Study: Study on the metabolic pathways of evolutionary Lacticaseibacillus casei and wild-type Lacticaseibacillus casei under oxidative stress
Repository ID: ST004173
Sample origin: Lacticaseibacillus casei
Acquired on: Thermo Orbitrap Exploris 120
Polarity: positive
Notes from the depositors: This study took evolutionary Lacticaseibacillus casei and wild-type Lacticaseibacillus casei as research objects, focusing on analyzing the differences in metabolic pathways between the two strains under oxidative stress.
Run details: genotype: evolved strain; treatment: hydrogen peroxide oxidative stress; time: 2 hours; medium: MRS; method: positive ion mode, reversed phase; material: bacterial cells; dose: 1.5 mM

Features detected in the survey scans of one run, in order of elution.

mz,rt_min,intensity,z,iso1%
780.391,3.09,1.9e6,-,-
390.698,3.09,1.8e6,-,-
661.329,3.09,2.5e6,2,53
622.282,3.09,2.4e6,-,-
324.156,3.09,2.2e6,-,-
320.182,3.09,2.2e6,-,-
310.140,3.09,2.1e6,-,-
309.823,3.09,1.9e6,-,-
323.674,3.09,1.9e6,-,-
770.359,3.09,1.7e6,2,90
696.660,3.10,5.2e6,3,117
634.638,3.10,2.9e6,3,88
570.269,3.10,2.8e6,2,54
444.562,3.10,2.6e6,-,-
903.389,3.10,2.4e6,-,-
741.848,3.10,2.2e6,1,35
207.621,3.10,2.2e6,-,-
256.175,3.10,7.0e6,-,-
759.859,3.10,5.4e6,2,87
753.821,3.10,5.1e6,2,57
951.454,3.10,4.9e6,2,114
288.192,3.10,4.6e6,-,-
261.131,3.10,4.6e6,-,-
558.290,3.10,3.3e6,-,-
846.915,3.10,2.9e6,2,105
550.783,3.10,1.8e6,-,-
768.377,3.11,8.7e6,2,80
588.964,3.11,7.1e6,3,101
348.177,3.11,6.7e6,-,-
419.232,3.11,5.5e6,2,52
718.855,3.11,5.5e6,-,-
338.171,3.11,3.1e6,-,-
360.213,3.11,2.4e6,-,-
334.140,3.11,2.3e6,-,-
324.145,3.11,1.9e6,-,-
467.296,3.11,1.9e6,-,-
726.382,3.11,1.9e6,-,-
440.754,3.11,5.0e6,2,50
194.139,3.11,4.3e6,-,-
503.246,3.11,4.2e6,-,-
497.710,3.11,2.9e6,2,51
293.184,3.11,2.7e6,-,-
276.150,3.11,2.7e6,2,30
444.896,3.11,2.5e6,3,66
421.206,3.11,2.4e6,-,-
739.371,3.11,2.3e6,2,77
559.270,3.11,1.8e6,-,-
278.658,3.12,6.3e6,2,26
613.332,3.12,4.7e6,1,26
626.317,3.12,4.0e6,1,39
391.208,3.12,3.9e6,-,-
346.223,3.12,3.0e6,-,-
711.261,3.12,2.6e6,-,-
851.388,3.12,2.6e6,2,110
682.808,3.12,2.3e6,2,61
332.218,3.12,2.0e6,-,-
667.343,3.12,1.8e6,-,-
260.160,3.12,1.1e7,1,21
444.222,3.12,8.3e6,2,47
384.772,3.12,7.2e6,-,-
584.268,3.12,5.8e6,1,28
719.356,3.12,4.9e6,2,57
313.661,3.12,4.3e6,2,38
270.192,3.12,3.8e6,-,-
642.310,3.12,3.8e6,1,33
302.207,3.12,3.6e6,-,-
203.139,3.12,3.6e6,-,-
261.144,3.12,3.4e6,-,-
674.316,3.12,3.1e6,3,103
828.371,3.12,2.8e6,1,59
307.169,3.12,1.9e6,-,-
180.136,3.12,1.0e7,-,-
744.353,3.12,8.1e6,1,35
834.394,3.12,2.2e6,3,145
867.901,3.12,2.0e6,2,121
302.171,3.12,1.7e6,-,-
240.654,3.12,1.7e6,-,-
795.708,3.13,5.1e6,3,134
439.225,3.13,4.0e6,2,49
523.262,3.13,2.5e6,2,47
184.618,3.13,2.3e6,-,-
396.177,3.13,2.3e6,-,-
669.357,3.13,2.2e6,-,-
447.227,3.13,2.1e6,-,-
376.187,3.13,7.0e6,1,23
295.165,3.13,6.1e6,1,21
927.782,3.13,5.9e6,3,111
657.327,3.13,4.3e6,2,69
512.283,3.13,3.5e6,2,60
316.187,3.13,3.4e6,-,-
316.197,3.13,3.2e6,-,-
260.197,3.13,2.5e6,-,-
419.210,3.13,2.1e6,-,-
465.735,3.13,2.0e6,2,73
433.208,3.14,8.5e6,1,37
304.187,3.14,7.0e6,-,-
215.655,3.14,6.3e6,2,20
171.113,3.14,2.8e6,-,-
374.228,3.14,2.6e6,-,-
703.655,3.14,2.5e6,3,82
777.864,3.14,2.4e6,-,-
648.815,3.14,1.9e6,2,107
512.241,3.14,1.9e6,3,100
299.687,3.14,1.9e6,-,-
322.176,3.14,8.3e6,1,20
332.182,3.14,7.4e6,1,14
206.094,3.14,5.0e6,-,-
290.171,3.14,4.9e6,-,-
710.862,3.14,4.1e6,2,75
244.657,3.14,3.5e6,-,-
409.187,3.14,2.6e6,-,-
170.060,3.14,2.4e6,-,-
130.065,3.14,2.4e6,-,-
463.712,3.14,2.4e6,-,-
144.081,3.14,2.1e6,-,-
189.068,3.14,2.1e6,-,-
746.856,3.14,2.0e6,2,131
485.249,3.14,2.0e6,-,-
378.182,3.15,1.2e7,2,46
677.326,3.15,5.2e6,2,64
945.437,3.15,5.0e6,2,110
616.294,3.15,4.9e6,1,36
251.665,3.15,4.1e6,-,-
263.173,3.15,2.8e6,-,-
506.297,3.15,2.8e6,1,29
684.273,3.15,2.3e6,-,-
336.155,3.15,2.0e6,-,-
567.287,3.15,2.0e6,2,77
825.884,3.15,1.9e6,2,56
159.092,3.15,1.9e6,-,-
521.276,3.15,1.9e6,-,-
755.357,3.15,1.2e7,1,44
375.223,3.15,4.2e6,-,-
366.200,3.15,3.6e6,-,-
428.158,3.15,3.0e6,-,-
294.145,3.15,2.9e6,-,-
344.228,3.15,2.6e6,-,-
634.303,3.15,2.2e6,-,-
759.366,3.15,2.0e6,-,-
442.215,3.15,1.9e6,-,-
451.241,3.15,1.9e6,-,-
428.250,3.16,1.0e7,1,21
253.118,3.16,4.5e6,-,-
532.256,3.16,4.4e6,2,62
420.240,3.16,3.9e6,2,39
776.701,3.16,2.9e6,3,110
380.182,3.16,2.6e6,-,-
267.134,3.16,2.1e6,-,-
540.793,3.16,1.3e7,2,41
484.246,3.16,8.3e6,2,40
201.045,3.16,6.5e6,-,-
318.166,3.16,6.0e6,-,-
674.800,3.16,5.5e6,2,79
208.647,3.16,4.2e6,-,-
942.912,3.16,3.8e6,2,92
237.123,3.16,3.4e6,-,-
569.289,3.16,2.4e6,-,-
480.199,3.16,2.3e6,-,-
967.486,3.16,2.3e6,1,42
498.743,3.16,2.3e6,-,-
203.042,3.16,2.2e6,-,-
472.276,3.16,2.0e6,-,-
646.289,3.16,1.9e6,2,60
427.230,3.16,1.9e6,-,-
584.304,3.17,1.3e7,1,29
594.244,3.17,8.8e6,1,33
546.770,3.17,8.0e6,2,68
411.235,3.17,5.5e6,2,60
314.207,3.17,4.0e6,-,-
514.281,3.17,3.3e6,2,58
939.926,3.17,2.9e6,1,70
794.379,3.17,2.8e6,2,97
338.135,3.17,2.6e6,-,-
388.219,3.17,2.5e6,-,-
670.836,3.17,2.2e6,2,104
857.401,3.17,2.1e6,-,-
213.123,3.17,1.9e6,-,-
837.374,3.17,1.9e6,-,-
390.187,3.17,4.1e6,-,-
591.274,3.17,3.9e6,2,72
459.244,3.17,3.4e6,-,-
607.297,3.17,2.9e6,2,47
293.191,3.17,2.9e6,-,-
526.362,3.17,2.7e6,-,-
578.291,3.17,2.6e6,2,56
209.138,3.17,2.4e6,-,-
229.658,3.17,2.1e6,-,-
766.370,3.17,2.0e6,-,-
781.355,3.17,1.9e6,2,63
265.196,3.18,7.7e6,2,33
599.299,3.18,5.8e6,2,63
498.243,3.18,4.2e6,-,-
814.881,3.18,3.6e6,2,140
786.363,3.18,3.4e6,1,46
318.202,3.18,3.2e6,-,-
737.339,3.18,2.7e6,2,70
571.272,3.18,2.4e6,-,-
258.661,3.18,2.4e6,-,-
453.233,3.18,2.3e6,3,74
265.668,3.18,1.8e6,-,-
